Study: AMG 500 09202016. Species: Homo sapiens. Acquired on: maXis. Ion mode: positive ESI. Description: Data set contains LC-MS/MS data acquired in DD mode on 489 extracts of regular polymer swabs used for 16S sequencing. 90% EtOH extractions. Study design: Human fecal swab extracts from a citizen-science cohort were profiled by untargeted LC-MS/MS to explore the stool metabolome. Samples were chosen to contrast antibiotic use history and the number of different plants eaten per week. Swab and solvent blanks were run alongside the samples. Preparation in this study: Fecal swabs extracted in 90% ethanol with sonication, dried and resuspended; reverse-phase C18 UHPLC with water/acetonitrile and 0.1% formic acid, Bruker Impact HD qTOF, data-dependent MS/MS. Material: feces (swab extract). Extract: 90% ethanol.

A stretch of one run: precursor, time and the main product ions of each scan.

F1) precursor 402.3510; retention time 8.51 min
mz,intensity
79.0536,1
83.0855,1
108.0565,2
109.0668,2
121.0659,2
123.0454,1
136.0536,4
137.0601,25
138.0672,10
149.0607,1
149.0969,1
150.0665,3
163.0731,2
177.0924,17
178.0980,1
191.1106,1
402.3510,100

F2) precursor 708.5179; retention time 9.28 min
mz,intensity
147.1172,6
251.0465,18
307.1134,11
327.0789,26
328.0833,6
363.1658,4
383.1422,20
439.2018,47
440.2086,19
495.2655,88
496.2702,20
497.2708,7
551.3271,26
552.3231,5
607.3880,21
663.4541,100
664.4578,59
665.4540,5
708.5108,20

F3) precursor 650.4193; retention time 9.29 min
mz,intensity
78.0349,13
95.0840,6
124.0396,100
125.0429,7
211.1508,6
213.1678,7
225.1607,5
227.1856,6
650.4205,92

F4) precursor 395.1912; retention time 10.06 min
mz,intensity
75.0418,9
81.0712,7
95.0477,5
99.0431,22
101.0583,6
110.0304,4
125.0576,9
127.0775,10
141.0544,11
155.0702,100
156.0694,13
157.0780,5
173.0618,6
173.0837,12
295.2755,6
296.1546,6
392.3860,4
393.2972,14

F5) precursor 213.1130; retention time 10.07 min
mz,intensity
81.0365,7
97.0664,21
112.0479,9
115.0281,5
139.0381,33
141.0555,41
213.1139,100

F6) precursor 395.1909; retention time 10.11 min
mz,intensity
95.0483,20
99.0453,34
116.0943,7
127.0716,10
150.0228,14
151.0238,13
155.0705,100
156.0734,10
160.1169,5
173.0802,37
205.1212,12
227.2048,6
253.1100,11
281.1684,6
291.1685,6
352.2274,11
393.2112,9
393.2963,64

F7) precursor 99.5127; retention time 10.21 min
mz,intensity
78.9953,15
88.0049,34
90.9476,18
92.9446,6
96.0078,71
96.0552,7
97.0096,100

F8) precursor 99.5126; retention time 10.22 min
mz,intensity
78.9958,8
85.8852,9
87.0070,11
88.0037,24
95.1243,12
96.0094,30
97.0103,100

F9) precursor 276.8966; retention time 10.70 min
mz,intensity
111.8652,10
167.9327,16
168.9201,10
169.9296,13
183.1748,15
184.9923,17
190.0153,10
201.9241,29
208.8841,12
213.8893,29
213.9215,54
215.9001,24
225.8820,14
226.8896,11
231.8975,11
231.9343,100
236.9374,15
249.0502,11
252.8733,22
253.8795,42
272.8817,11
275.0045,14

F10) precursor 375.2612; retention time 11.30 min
mz,intensity
83.0490,100
115.0736,67
116.0703,11
116.1084,33
127.0787,12
133.9676,13
158.1161,47
173.9931,13
185.0937,18
189.0253,12
224.0274,10
241.0661,19
302.0577,11
318.2220,11
337.1553,11
338.0586,12
338.9670,18
368.0848,10
370.3609,14
370.9228,12
373.1847,11
375.2646,28

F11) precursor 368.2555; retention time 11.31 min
mz,intensity
83.0491,100
87.0439,6
107.0836,6
115.0753,39
116.1059,7
117.0891,7
127.0796,4
144.1029,9
147.1177,5
165.1363,6
190.9772,4
324.9066,5
338.2310,5
362.8415,4

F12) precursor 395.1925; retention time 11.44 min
mz,intensity
75.0414,10
95.0478,12
95.0867,6
97.0639,6
99.0392,6
100.0442,6
127.0367,6
149.0273,7
155.0699,100
156.1154,5
173.0790,8
191.0902,6
234.1744,8
274.9270,4
284.9936,5
377.2866,7
379.3087,6
393.2119,19
393.3015,23

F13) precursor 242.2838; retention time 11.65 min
mz,intensity
81.0708,7
85.1055,9
108.0481,5
149.9142,10
208.1094,5
242.2862,100

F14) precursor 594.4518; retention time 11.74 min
mz,intensity
137.0964,5
165.0911,100
166.0922,12
429.3755,11

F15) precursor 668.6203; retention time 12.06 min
mz,intensity
262.2541,17
280.2688,27
281.2624,5
298.2756,12
316.2829,6
370.3723,9
603.5956,4
615.5932,4
632.5972,13
647.6089,5
650.6151,100
651.6108,37
652.6118,12
668.6234,50

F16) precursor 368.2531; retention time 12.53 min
mz,intensity
83.0477,100
109.0659,32
110.0679,36
111.0415,44
115.0717,69
117.0882,36
127.0723,24
144.0984,12
159.1069,27
200.1612,28
225.0628,30
268.1865,23
311.8331,39
330.2155,28

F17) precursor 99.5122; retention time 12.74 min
mz,intensity
90.9453,7
96.0106,100
97.0064,24
97.0696,12

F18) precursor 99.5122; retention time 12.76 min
mz,intensity
74.9374,9
78.9989,8
87.0036,40
88.0078,7
89.9481,6
96.0073,17
97.0100,100

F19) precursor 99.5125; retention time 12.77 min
mz,intensity
87.0054,29
89.0045,11
90.9485,11
96.0101,67
97.0085,100
98.0045,8
